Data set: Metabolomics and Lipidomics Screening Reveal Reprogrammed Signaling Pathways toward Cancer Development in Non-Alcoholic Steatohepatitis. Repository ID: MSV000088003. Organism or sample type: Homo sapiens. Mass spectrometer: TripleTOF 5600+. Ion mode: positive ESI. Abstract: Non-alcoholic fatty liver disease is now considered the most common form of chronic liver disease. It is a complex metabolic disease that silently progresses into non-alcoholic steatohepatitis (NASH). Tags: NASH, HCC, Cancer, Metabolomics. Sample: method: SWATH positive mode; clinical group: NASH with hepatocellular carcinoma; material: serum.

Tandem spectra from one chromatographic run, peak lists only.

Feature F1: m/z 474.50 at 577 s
87.0425|15.4 89.0578|74.1 133.0840|100.0 155.0700|12.9 177.1109|50.1 195.1221|16.7 221.1383|16.0 239.1455|23.9 283.1737|17.9 287.1495|10.9 327.1974|19.4 341.0140|24.7 371.2247|26.4 415.2498|33.6 429.0854|14.1 430.0875|11.4 437.2528|11.2 445.1165|24.9 451.9348|11.9 452.2640|14.1 453.2066|18.2 458.2740|12.0 459.2774|25.2 463.2823|18.5 466.9409|21.8 467.2878|21.1 472.2823|35.4 472.9521|13.7

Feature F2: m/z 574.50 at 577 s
89.0593|24.1 133.0856|65.4 177.1126|24.2 255.1095|15.5 301.1477|33.7 544.8286|22.1 545.3315|33.4 545.8140|19.7 547.3327|19.2 551.2781|24.4 552.2505|27.2 553.2649|31.4 553.3411|46.2 553.8510|28.0 554.3242|20.5 555.2765|28.0 559.3361|23.4 559.4715|25.2 560.3228|21.2 561.2774|23.4 562.3383|35.6 563.2625|31.0 564.3665|68.0 567.2877|63.6 567.8389|19.5 569.2971|100.0 570.2995|33.4 571.3181|37.0

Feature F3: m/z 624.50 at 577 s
89.0593|24.5 120.0811|55.3 133.0852|38.6 166.0869|98.0 177.1112|35.8 204.0853|22.3 301.1197|20.1 313.1557|19.4 355.0706|44.0 601.2640|80.9 602.2735|39.9 606.3693|31.2 608.3788|17.8 610.1859|67.6 611.1982|37.5 611.2443|22.4 611.3323|34.7 612.1867|44.8 613.3231|100.0 614.3240|29.4 615.3281|23.3 619.3901|77.3 619.7478|54.0 619.8751|22.6 620.2469|74.8 620.3779|47.4 620.7451|50.7 621.2453|20.8

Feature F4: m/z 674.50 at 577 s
89.0602|31.7 133.0854|69.2 177.1117|38.9 221.1373|14.2 327.1998|14.1 375.1969|16.2 641.8821|18.5 642.3875|32.3 650.3989|38.6 650.8986|41.7 651.3931|26.1 652.4109|18.9 653.3370|16.1 655.3866|32.3 655.8928|20.9 657.3525|100.0 658.3486|39.2 659.3450|22.8 660.8662|18.7 663.3312|14.5 663.8941|72.6 664.3951|54.2 664.9007|16.1 667.3087|16.0 669.3001|33.8 671.3318|21.7 672.4092|98.8 672.9116|64.9

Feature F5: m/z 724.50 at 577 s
89.0578|16.2 133.0833|33.0 177.1081|22.2 696.3738|18.6 696.8714|12.8 699.4067|17.8 699.9065|15.7 701.3827|15.6 704.8846|43.8 705.3848|31.0 705.8854|21.4 706.3970|12.1 707.3643|12.6 707.9203|64.7 708.4260|49.8 708.9199|21.9 709.4226|14.2 713.3362|13.6 715.3464|50.4 715.8494|25.2 716.4327|100.0 716.9361|84.0 717.3600|20.6 717.4366|45.8 717.9405|11.9 718.3790|33.0 718.8890|32.3 719.3917|16.4

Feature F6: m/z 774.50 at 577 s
133.0854|24.4 751.4157|28.1 751.9468|37.8 752.4514|20.7 757.3716|44.1 758.2430|19.0 758.3604|22.5 758.4517|18.1 758.9746|22.5 759.2406|23.5 759.3755|87.3 759.8760|53.9 760.3808|44.1 760.4611|100.0 760.8835|19.1 760.9657|58.9 761.3903|35.2 761.4517|32.8 762.4305|46.0 762.9233|18.6 763.4103|33.2 765.4727|19.0 766.8618|18.1 768.2684|19.1 770.9301|65.8 771.4290|38.3 771.9133|37.4 772.4434|37.9

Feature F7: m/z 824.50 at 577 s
793.4929|29.7 793.9064|31.2 801.3848|100.0 802.4028|36.8 802.4854|46.0 802.7538|32.2 803.2760|43.8 803.4030|89.1 803.9087|86.8 804.4161|45.3 804.4885|29.2 805.4200|73.0 806.4366|70.7 807.4048|40.8 808.4935|47.7 811.3542|31.6 813.3274|35.5 815.5093|33.2 816.1154|39.4 816.3158|44.1 816.5110|38.6 816.7196|42.5 817.4775|37.9 817.7330|31.0 818.9177|32.5 821.5188|34.1 822.2742|30.2 824.5048|46.7

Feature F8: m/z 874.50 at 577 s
849.5222|46.1 850.5011|55.5 851.4390|42.5 852.0323|66.4 852.2706|48.4 852.5392|43.7 852.7960|43.8 853.0363|71.0 853.2785|89.8 853.5256|95.8 853.7796|67.5 854.2954|55.7 859.7706|84.3 860.5258|43.9 860.7444|44.0 862.2956|41.8 863.5195|57.1 867.7477|46.6 868.5173|100.0 869.5242|86.0 869.7598|48.9 870.3030|62.1 870.7932|46.6 871.0282|52.6 871.5209|44.0 871.7153|52.5 872.5281|75.4 872.7946|46.6

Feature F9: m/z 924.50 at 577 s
899.5519|39.7 900.5326|40.7 904.5584|55.4 904.8071|56.2 905.0608|46.3 905.3047|41.7 907.2811|47.3 907.8107|49.0 908.3092|48.2 908.5605|100.0 908.8148|69.1 909.0654|79.1 909.3290|56.2 909.5579|74.6 910.0587|40.0 911.5262|38.1 912.0601|36.4 912.3361|51.0 912.5627|87.5 914.5688|39.1 915.5673|54.8 916.0649|40.1 916.5773|74.8 917.5662|42.0 918.8143|38.4 919.3218|41.0 921.5586|38.4 922.5329|44.9

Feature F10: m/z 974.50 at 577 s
936.5610|28.8 946.3272|27.6 950.0485|29.7 953.2617|29.1 955.8157|27.8 956.5681|50.8 957.5612|58.3 958.5385|34.5 959.3165|37.3 960.0753|29.1 960.3349|31.8 960.5861|100.0 961.5377|39.4 961.5955|33.9 963.5763|31.9 964.0922|30.0 964.3350|61.8 964.5967|74.9 964.8419|51.8 965.1034|31.3 965.5616|34.7 966.5425|30.0 967.3499|40.1 967.5607|39.5 967.8469|36.8 970.0856|31.9 971.0911|28.6 971.3427|34.1

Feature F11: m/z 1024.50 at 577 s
1000.5790|19.7 1000.8584|9.8 1001.5986|20.5 1002.1151|9.5 1004.6111|28.4 1005.3801|8.2 1005.6127|17.1 1005.9899|66.6 1006.4953|100.0 1006.9916|50.0 1007.5036|35.4 1008.0021|11.0 1008.4893|9.4 1009.5772|14.0 1010.2171|10.3 1010.5853|8.4 1011.1049|13.7 1014.3543|8.9 1014.5106|7.9 1016.1345|10.1 1016.9918|8.4 1018.8617|9.7 1019.6016|8.4 1019.8822|7.7 1020.1464|14.7 1020.5842|8.2 1021.5119|58.5 1022.5147|33.9

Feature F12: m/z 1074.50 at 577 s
741.2786|10.3 888.3354|19.7 910.2429|10.3 1050.6361|13.0 1051.5857|17.1 1053.4147|54.5 1053.6133|10.4 1054.4036|32.3 1055.4199|28.3 1055.5767|12.6 1057.3782|17.5 1058.3804|11.6 1058.5586|18.6 1059.4094|14.9 1059.7596|14.9 1061.3032|11.1 1063.6448|13.8 1065.5415|100.0 1066.5697|71.4 1066.8783|10.4 1066.9795|10.4 1067.4542|13.5 1067.5413|37.0 1067.8741|15.8 1068.6102|12.3 1069.5885|12.0 1071.1327|13.1 1071.6246|11.2
